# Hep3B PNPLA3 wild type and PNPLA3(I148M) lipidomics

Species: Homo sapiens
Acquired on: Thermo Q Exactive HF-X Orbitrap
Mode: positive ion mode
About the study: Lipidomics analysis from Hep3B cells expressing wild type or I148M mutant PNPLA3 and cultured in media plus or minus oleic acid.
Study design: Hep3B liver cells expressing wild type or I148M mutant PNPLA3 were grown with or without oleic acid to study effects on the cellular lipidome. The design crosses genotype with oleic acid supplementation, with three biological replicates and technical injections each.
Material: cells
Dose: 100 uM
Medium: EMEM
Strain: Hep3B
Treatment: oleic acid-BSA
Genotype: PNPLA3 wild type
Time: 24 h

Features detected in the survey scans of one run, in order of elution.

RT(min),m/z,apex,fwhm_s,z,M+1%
11.72,847.6019,7.4e5,8,-,-
11.72,738.3837,5.7e5,10,-,-
11.74,774.5428,6.0e6,10,-,-
11.74,804.5524,4.2e6,9,1,44
11.74,690.5414,1.9e6,12,-,-
11.74,1485.1609,1.6e6,10,1,81
11.74,799.5484,1.3e6,6,-,-
11.74,1479.1157,8.2e5,4,-,-
11.75,1591.1581,8.7e5,5,1,111
11.77,791.5715,2.8e6,16,-,-
11.77,1565.1440,1.3e6,8,-,-
11.77,615.5338,1.2e6,4,1,45
11.78,753.5324,5.0e6,15,-,-
11.78,1511.1754,3.1e6,10,1,64
11.78,753.7157,2.1e6,11,-,-
11.78,1473.1567,1.8e6,6,1,75
11.78,1519.1426,1.2e6,6,-,-
11.78,764.6007,1.1e6,7,-,-
11.78,1567.1536,8.0e5,12,-,-
11.80,1506.2197,6.0e6,9,1,87
11.80,826.5584,3.4e6,14,1,58
11.80,1478.1124,1.0e6,12,-,-
11.80,892.5875,8.9e5,5,-,-
11.80,1533.1572,7.3e5,10,-,-
11.80,313.2733,7.0e5,13,-,-
11.81,1537.1935,3.2e6,14,1,87
11.81,1505.2213,7.1e5,6,-,-
11.81,601.4731,5.7e5,11,-,-
11.82,759.7003,3.8e6,5,-,-
11.82,760.7151,1.7e6,10,-,-
11.82,797.6498,1.6e6,14,1,50
11.82,740.6382,1.2e6,10,-,-
11.82,1561.1886,1.1e6,8,1,98
11.82,843.5835,9.2e5,12,-,-
11.82,856.5812,8.6e5,26,-,-
11.82,779.1902,7.2e5,6,-,-
11.84,1499.1745,4.1e6,10,1,77
11.84,751.5993,2.0e6,13,-,-
11.84,1504.1345,9.8e5,17,1,109
11.84,828.5646,7.1e5,11,-,-
11.85,1052.7089,3.5e6,8,1,59
11.85,1530.1492,1.7e6,14,1,104
11.87,1492.1303,1.2e6,13,1,90
11.87,538.5187,1.0e6,6,-,-
11.87,520.5082,1.0e6,4,-,-
11.87,835.5333,6.0e5,8,-,-
11.88,746.6487,2.0e6,16,-,-
11.88,570.5463,1.5e6,9,1,45
11.88,828.6220,6.9e5,19,-,-
11.90,830.5659,2.5e6,11,1,43
11.90,743.6044,1.5e6,13,1,43
11.90,710.5598,1.3e6,8,-,-
11.90,1563.2044,1.1e6,13,1,63
11.90,1525.1928,9.3e5,16,-,-
11.91,852.5735,1.4e6,11,1,55
11.91,214.3925,1.4e6,24,-,-
11.93,341.3048,3.9e6,8,-,-
11.93,794.5930,3.2e6,9,1,43
11.93,818.6052,2.4e6,25,-,-
11.93,340.2923,1.6e6,9,-,-
11.93,684.2025,1.2e6,25,-,-
11.93,814.6125,8.2e5,16,-,-
11.94,1519.1460,2.1e6,10,1,84
11.94,777.5626,1.9e6,8,1,52
11.94,1495.1430,1.4e6,18,1,85
11.94,1556.1642,1.2e6,7,1,78
11.94,868.5889,7.0e5,5,-,-
11.94,1517.1287,5.6e5,13,1,138
11.96,820.6072,6.8e6,9,1,49
11.96,601.5181,3.7e6,10,1,36
11.96,803.5781,2.1e6,10,1,64
11.96,1550.1186,1.3e6,10,1,84
11.96,1488.0989,9.7e5,7,1,78
11.96,1553.1332,8.9e5,18,-,-
11.96,788.5956,8.9e5,8,-,-
11.97,339.2889,7.5e6,9,-,-
11.97,625.5185,5.8e6,8,1,51
11.97,367.3203,5.1e6,8,1,28
11.97,1577.1341,1.3e6,10,-,-
11.97,563.5031,1.2e6,9,-,-
11.97,1508.0690,1.2e6,4,1,61
11.97,807.6369,9.3e5,15,-,-
11.97,748.5355,7.7e5,7,-,-
11.99,1532.0645,1.5e6,5,1,93
11.99,819.6091,1.5e6,23,-,-
11.99,1512.0970,1.4e6,10,1,95
11.99,1538.1093,1.2e6,12,1,119
11.99,932.6203,7.2e5,14,-,-
11.99,703.5403,6.4e5,36,-,-
12.00,911.5617,1.9e6,7,1,52
12.00,1655.1092,1.3e6,5,1,80
12.00,1560.0994,1.0e6,8,-,-
12.00,1524.0973,6.7e5,15,-,-
12.00,1558.0826,6.2e5,10,1,105
12.01,818.5677,1.9e6,18,1,54
12.01,930.6054,1.6e6,6,1,61
12.01,1576.1312,1.2e6,10,-,-
12.01,1510.0786,9.4e5,8,1,63
12.01,1572.1114,5.5e5,6,-,-
12.03,651.5342,1.0e6,12,1,42
